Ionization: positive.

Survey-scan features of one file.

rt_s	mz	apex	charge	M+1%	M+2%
676	637.191	2.3e1	-	-	-
676	140.989	1.6e1	-	-	-
676	635.187	5.6e1	-	-	-
676	100.507	3.3e1	-	-	-
676	602.244	2.5e1	-	-	-
676	184.071	1.4e1	-	-	-
678	632.187	3.4e1	-	-	-
678	622.251	1.7e1	-	-	-
678	241.878	1.6e1	-	-	-
678	130.962	2.3e1	-	-	-
679	130.968	1.9e1	-	-	-
679	337.267	8.2e1	-	-	-
679	261.217	5.6e1	-	-	-
680	337.261	7.6e1	-	-	-
680	338.275	2.3e1	-	-	-
680	113.013	2.0e1	-	-	-
680	184.980	2.6e1	-	-	-
681	497.294	7.7e1	-	-	-
681	568.217	4.2e1	-	-	-
681	141.965	3.8e1	-	-	-
681	128.949	3.7e1	-	-	-
681	561.244	3.3e1	-	-	-
681	544.264	2.9e1	-	-	-
681	701.343	2.3e1	-	-	-
681	511.236	1.6e1	-	-	-
681	143.958	2.2e1	-	-	-
681	453.253	1.7e1	-	-	-
682	538.285	7.6e1	-	-	-
683	532.342	2.7e1	-	-	-
683	130.964	2.3e1	-	-	-
684	488.233	2.2e1	-	-	-
684	558.160	2.0e1	-	-	-
685	333.232	6.8e1	-	-	-
686	469.217	5.7e1	-	-	-
686	100.507	3.1e1	-	-	-
686	471.243	2.0e1	-	-	-
686	313.224	1.8e1	-	-	-
686	527.222	5.2e1	-	-	-
686	497.296	3.9e1	-	-	-
686	505.245	2.6e1	-	-	-
686	275.189	1.8e1	-	-	-
686	111.521	1.8e1	-	-	-
687	482.312	3.4e1	-	-	-
687	143.954	2.6e1	-	-	-
687	186.958	4.2e1	-	-	-
687	460.268	3.3e1	1	39	-
687	357.251	2.1e1	-	-	-
689	469.227	5.6e1	-	-	-
689	985.533	1.6e1	-	-	-
689	487.232	7.7e1	-	-	-
689	460.277	3.5e1	-	-	-
689	528.226	1.8e1	-	-	-
690	507.262	7.4e1	-	-	-
690	130.962	2.7e1	-	-	-
690	620.237	1.5e1	-	-	-
691	529.241	8.4e1	-	-	-
691	452.232	5.3e1	-	-	-
691	561.172	3.6e1	-	-	-
691	110.017	3.3e1	-	-	-
691	288.622	2.8e1	-	-	-
691	357.255	2.9e1	-	-	-
692	412.199	3.3e1	-	-	-
692	184.985	2.7e1	-	-	-
692	143.957	3.3e1	-	-	-
692	635.194	2.6e1	-	-	-
693	313.238	2.3e1	-	-	-
693	529.247	5.9e1	-	-	-
693	313.230	2.1e1	-	-	-
693	574.250	1.7e1	-	-	-
693	241.879	1.5e1	-	-	-
694	141.954	3.7e1	-	-	-
694	568.224	3.5e1	-	-	-
694	497.305	2.4e1	-	-	-
694	553.258	2.3e1	-	-	-
694	157.080	1.7e1	-	-	-
695	186.962	3.4e1	-	-	-
695	532.331	5.5e1	-	-	-
695	569.216	2.5e1	1	48	-
695	546.350	2.5e1	-	-	-
696	568.231	3.7e1	-	-	-
697	635.190	1.9e1	-	-	-
698	542.302	5.1e1	-	-	-
698	157.083	1.5e1	-	-	-
700	538.284	3.8e1	-	-	-
700	186.953	3.0e1	-	-	-
700	620.270	2.5e1	-	-	-
700	601.267	1.7e1	-	-	-
700	597.287	7.5e1	1	35	-
700	354.266	4.8e1	-	-	-
700	143.956	2.9e1	-	-	-
701	113.961	4.3e1	-	-	-
701	141.960	4.4e1	-	-	-
702	139.984	4.4e1	-	-	-
702	112.960	1.6e1	-	-	-
702	112.514	1.8e1	-	-	-
704	110.017	2.9e1	-	-	-
704	128.946	2.4e1	-	-	-
704	241.878	2.0e1	-	-	-
705	598.279	1.5e1	-	-	-
706	338.272	2.4e1	-	-	-
707	141.956	4.7e1	-	-	-
709	241.882	1.8e1	-	-	-
710	243.880	1.5e1	-	-	-
710	115.960	2.6e1	-	-	-
711	184.984	2.6e1	-	-	-
712	143.954	2.8e1	-	-	-
712	130.963	2.0e1	-	-	-
712	336.257	4.4e1	-	-	-
712	111.979	1.8e1	-	-	-
713	110.015	3.4e1	-	-	-
714	113.012	2.5e1	-	-	-
714	261.215	3.1e1	-	-	-
714	507.263	2.9e1	-	-	-
715	415.206	2.5e1	-	-	-
715	660.463	1.8e1	-	-	-
715	241.879	1.5e1	-	-	-
716	141.958	4.9e1	-	-	-
716	621.403	4.1e1	-	-	-
716	115.963	2.5e1	-	-	-
716	112.512	2.1e1	-	-	-
717	128.951	2.6e1	-	-	-
717	433.225	6.9e1	-	-	-
717	547.361	2.4e1	-	-	-
717	522.283	1.6e1	-	-	-
718	572.426	7.3e1	-	-	-
718	577.380	6.4e1	-	-	-
718	186.956	3.8e1	-	-	-
718	130.964	1.7e1	-	-	-
718	365.120	1.5e1	-	-	-
719	511.377	4.3e1	-	-	-
719	555.400	1.6e1	-	-	-
719	270.200	1.4e1	-	-	-
719	512.390	2.9e1	-	-	-
720	269.204	7.5e1	-	-	-
720	111.517	4.0e1	-	-	-
720	437.336	2.0e1	-	-	-
721	498.389	6.8e1	1	27	-
721	503.345	4.2e1	-	-	-
721	542.402	2.6e1	-	-	-
721	677.368	2.0e1	-	-	-
721	467.351	8.1e1	-	-	-
721	141.959	5.8e1	-	-	-
722	424.347	8.3e1	-	-	-
722	112.515	1.8e1	-	-	-
723	533.358	7.0e1	-	-	-
723	352.292	4.9e1	-	-	-
723	485.376	4.7e1	-	-	-
723	139.985	4.7e1	-	-	-
723	184.981	3.5e1	-	-	-
724	447.303	2.3e1	-	-	-
724	359.260	3.3e1	-	-	-
724	411.337	3.1e1	-	-	-
725	186.948	1.7e1	-	-	-
725	145.952	1.7e1	-	-	-
725	352.300	3.8e1	-	-	-
725	305.256	1.8e1	-	-	-
726	459.325	8.2e1	-	-	-
726	269.203	3.1e1	-	-	-
726	460.317	2.6e1	-	-	-
726	140.991	2.2e1	-	-	-
726	542.419	1.6e1	-	-	-
727	476.267	2.9e1	-	-	-
727	534.339	1.7e1	-	-	-
728	393.306	4.3e1	-	-	-
728	437.331	2.5e1	-	-	-
728	262.135	2.9e1	-	-	-
728	580.280	2.1e1	-	-	-
729	143.954	3.2e1	-	-	-
729	456.278	2.6e1	-	-	-
729	381.331	1.9e1	-	-	-
729	165.985	1.8e1	-	-	-
729	620.421	1.6e1	-	-	-
729	140.958	1.6e1	-	-	-
730	262.141	2.5e1	-	-	-
730	518.310	7.7e1	-	-	-
730	595.242	2.7e1	-	-	-
730	241.878	2.4e1	-	-	-
730	576.395	2.2e1	-	-	-
730	296.130	1.8e1	-	-	-
730	223.982	1.7e1	-	-	-
731	416.296	4.4e1	-	-	-
731	537.323	3.1e1	-	-	-
731	100.008	1.6e1	-	-	-
731	619.268	1.5e1	-	-	-
731	394.328	2.4e1	-	-	-
732	494.303	2.1e1	-	-	-
732	349.289	6.0e1	-	-	-
732	455.288	5.8e1	-	-	-
732	186.957	4.1e1	-	-	-
732	140.994	2.0e1	-	-	-
732	154.983	1.9e1	-	-	-
732	489.342	1.8e1	-	-	-
733	493.300	6.0e1	1	27	-
733	444.324	2.4e1	-	-	-
734	544.321	2.5e1	-	-	-
734	305.261	2.2e1	-	-	-
734	361.225	1.5e1	-	-	-
734	240.090	1.4e1	-	-	-
734	449.275	6.9e1	-	-	-
734	405.256	4.5e1	-	-	-
